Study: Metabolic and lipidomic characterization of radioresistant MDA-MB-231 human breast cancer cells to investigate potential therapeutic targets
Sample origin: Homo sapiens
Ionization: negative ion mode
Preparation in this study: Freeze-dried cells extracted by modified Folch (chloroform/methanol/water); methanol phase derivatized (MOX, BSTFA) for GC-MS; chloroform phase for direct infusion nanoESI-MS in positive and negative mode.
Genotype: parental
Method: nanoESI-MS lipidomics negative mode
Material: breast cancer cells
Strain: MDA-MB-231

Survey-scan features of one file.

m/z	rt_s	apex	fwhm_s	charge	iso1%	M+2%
609.7	112	3.5e3	1	-	-	-
598.1	112	2.5e3	9	-	-	-
792.5	112	2.2e3	6	-	-	-
758.2	112	4.8e3	4	-	-	-
1063.6	112	2.9e3	2	-	-	-
569.1	112	2.7e3	9	-	-	-
640.2	112	2.6e3	6	-	-	-
648.2	112	2.6e3	8	-	-	-
789.5	112	5.7e3	4	-	-	-
559.9	112	4.8e3	7	-	-	-
512.1	112	3.0e3	2	-	-	-
776.6	112	2.8e3	3	-	-	-
776.8	112	2.5e3	1	-	-	-
1086.6	112	2.2e3	5	-	-	-
567.5	112	3.2e3	2	-	-	-
551.0	112	3.0e3	9	-	-	-
1065.9	112	2.4e3	8	-	-	-
732.4	112	2.2e3	8	-	-	-
600.1	113	3.1e3	10	-	-	-
886.6	113	5.1e3	3	-	-	-
592.2	113	4.7e3	11	-	-	-
1040.4	113	2.5e3	3	-	-	-
512.3	113	2.2e3	2	-	-	-
774.6	113	3.4e3	11	-	-	-
762.2	113	2.9e3	5	-	-	-
1062.4	113	2.3e3	6	1	94	-
861.7	113	3.3e3	1	-	-	-
631.2	113	2.8e3	9	-	-	-
625.1	113	2.3e3	3	-	-	-
773.7	113	2.3e3	6	-	-	-
556.7	113	4.4e3	6	-	-	-
612.4	113	3.7e3	2	-	-	-
533.1	113	3.0e3	7	-	-	-
774.7	113	2.9e3	3	-	-	-
1014.5	113	2.2e3	9	-	-	-
559.6	113	5.3e3	2	-	-	-
818.4	113	4.2e3	5	-	-	-
719.7	113	3.3e3	2	-	-	-
833.5	113	2.7e3	3	-	-	-
510.7	113	4.9e3	1	-	-	-
789.7	113	4.9e3	2	-	-	-
558.2	113	4.4e3	3	-	-	-
569.3	113	2.9e3	7	-	-	-
507.3	113	2.4e3	1	-	-	-
569.5	113	2.4e3	2	-	-	-
785.2	113	4.9e3	1	-	-	-
809.8	113	3.9e3	5	-	-	-
750.6	113	3.0e3	8	-	-	-
633.4	113	2.8e3	3	-	-	-
816.5	113	2.5e3	7	-	-	-
539.3	114	5.5e3	3	-	-	-
616.0	114	5.3e3	8	-	-	-
835.6	114	5.2e3	5	-	-	-
616.5	114	3.3e3	1	-	-	-
509.4	114	5.6e3	1	-	-	-
747.3	114	4.4e3	1	-	-	-
790.7	114	3.6e3	1	-	-	-
1063.5	114	2.3e3	4	-	-	-
598.0	114	3.0e3	12	-	-	-
837.9	114	2.2e3	5	-	-	-
820.5	114	2.2e3	8	-	-	-
888.8	114	3.3e3	2	-	-	-
620.5	114	2.6e3	5	-	-	-
1042.9	114	2.4e3	3	-	-	-
835.0	114	2.2e3	2	-	-	-
888.6	114	3.8e3	4	-	-	-
718.8	114	2.8e3	1	-	-	-
533.3	114	2.8e3	8	-	-	-
744.6	114	2.3e3	7	-	-	-
789.1	114	4.5e3	2	-	-	-
819.6	114	2.8e3	4	-	-	-
762.7	114	2.8e3	1	1	58	-
640.4	114	2.7e3	2	-	-	-
578.2	114	5.2e3	12	-	-	-
557.0	114	4.5e3	8	-	-	-
568.4	114	4.1e3	1	-	-	-
592.5	114	2.8e3	2	-	-	-
1040.3	114	2.4e3	4	-	-	-
693.6	114	2.2e3	5	-	-	-
886.6	115	5.5e3	5	-	-	-
811.7	115	2.4e3	7	1	76	-
1065.0	115	2.4e3	5	-	-	-
835.6	115	6.2e3	6	-	-	-
640.2	115	2.6e3	4	-	-	-
630.4	115	2.4e3	3	-	-	-
1012.8	115	2.3e3	2	1	86	-
552.2	115	4.0e3	6	-	-	-
819.5	115	3.6e3	7	-	-	-
749.7	115	2.3e3	3	-	-	-
831.1	115	2.2e3	3	-	-	-
889.8	115	3.3e3	4	-	-	-
649.0	115	2.2e3	7	1	59	-
838.6	115	2.2e3	3	-	-	-
764.6	115	2.2e3	3	-	-	-
902.5	115	2.2e3	2	-	-	-
789.3	115	5.1e3	4	-	-	-
567.1	115	4.9e3	4	-	-	-
783.7	115	3.4e3	6	-	-	-
776.5	115	3.4e3	3	-	-	-
832.5	115	3.2e3	4	-	-	-
597.1	115	2.9e3	5	-	-	-
834.9	115	2.4e3	2	-	-	-
550.1	115	3.6e3	3	-	-	-
605.8	115	2.3e3	2	-	-	-
861.5	115	4.2e3	1	-	-	-
889.6	115	3.7e3	7	-	-	-
757.5	115	2.3e3	7	-	-	-
790.8	116	2.6e3	1	-	-	-
865.8	116	2.4e3	2	-	-	-
560.4	116	4.2e3	2	-	-	-
580.2	116	3.5e3	5	-	-	-
883.6	116	3.2e3	4	-	-	-
746.3	116	2.5e3	4	-	-	-
1037.5	116	2.2e3	1	-	-	-
886.9	116	3.5e3	1	-	-	-
1039.5	116	3.0e3	5	-	-	-
509.8	116	2.7e3	3	-	-	-
507.3	116	2.6e3	4	-	-	-
748.7	116	6.0e3	2	-	-	-
808.9	116	4.0e3	16	-	-	-
774.5	116	2.7e3	2	-	-	-
810.9	116	2.7e3	3	1	73	-
614.9	116	2.4e3	3	-	-	-
597.4	116	3.5e3	9	-	-	-
837.6	116	2.9e3	10	-	-	-
859.6	116	2.9e3	4	-	-	-
551.7	116	2.4e3	3	-	-	-
805.7	116	3.3e3	9	-	-	-
722.6	116	3.3e3	4	-	-	-
617.2	116	3.0e3	6	-	-	-
591.7	116	2.9e3	5	-	-	-
820.5	116	2.8e3	5	1	63	-
624.3	116	2.6e3	10	-	-	-
791.5	116	2.5e3	5	-	-	-
718.4	116	2.4e3	1	-	-	-
618.3	116	2.3e3	2	-	-	-
595.6	116	3.6e3	2	-	-	-
861.7	116	3.4e3	3	-	-	-
512.3	116	2.4e3	3	-	-	-
776.6	116	3.3e3	4	-	-	-
719.6	116	3.1e3	3	-	-	-
1060.9	116	2.5e3	1	-	-	-
792.4	117	2.4e3	6	-	-	-
862.6	117	2.6e3	5	-	-	-
1038.4	117	2.3e3	6	-	-	-
550.5	117	2.3e3	1	-	-	-
750.7	117	2.3e3	3	-	-	-
534.4	117	5.7e3	3	-	-	-
747.7	117	6.0e3	1	-	-	-
615.8	117	4.4e3	2	-	-	-
596.4	117	4.4e3	2	-	-	-
595.0	117	4.6e3	3	-	-	-
588.0	117	6.2e3	18	-	-	-
783.7	117	3.9e3	2	-	-	-
576.2	117	3.5e3	2	-	-	-
598.3	117	2.8e3	8	-	-	-
613.4	117	4.4e3	6	-	-	-
551.2	117	3.3e3	4	-	-	-
832.3	117	2.4e3	6	-	-	-
861.3	117	2.4e3	1	-	-	-
1012.7	117	2.3e3	8	-	-	-
807.9	117	4.9e3	1	-	-	-
758.5	117	4.1e3	8	-	-	-
614.2	117	3.3e3	9	-	-	-
1040.6	117	3.3e3	1	-	-	-
617.1	117	2.7e3	3	-	-	-
791.4	117	2.5e3	8	-	-	-
1067.9	117	2.3e3	2	-	-	-
774.5	118	3.5e3	2	-	-	-
539.5	118	5.1e3	2	-	-	-
596.7	118	3.8e3	2	-	-	-
750.5	118	2.7e3	3	-	-	-
758.4	118	3.9e3	1	-	-	-
568.4	118	4.2e3	1	-	-	-
762.4	118	3.2e3	8	-	-	-
591.3	118	2.8e3	3	-	-	-
532.8	118	2.7e3	3	-	-	-
1039.9	119	2.2e3	1	-	-	-
609.6	119	3.4e3	1	-	-	-
722.6	119	2.9e3	4	-	-	-
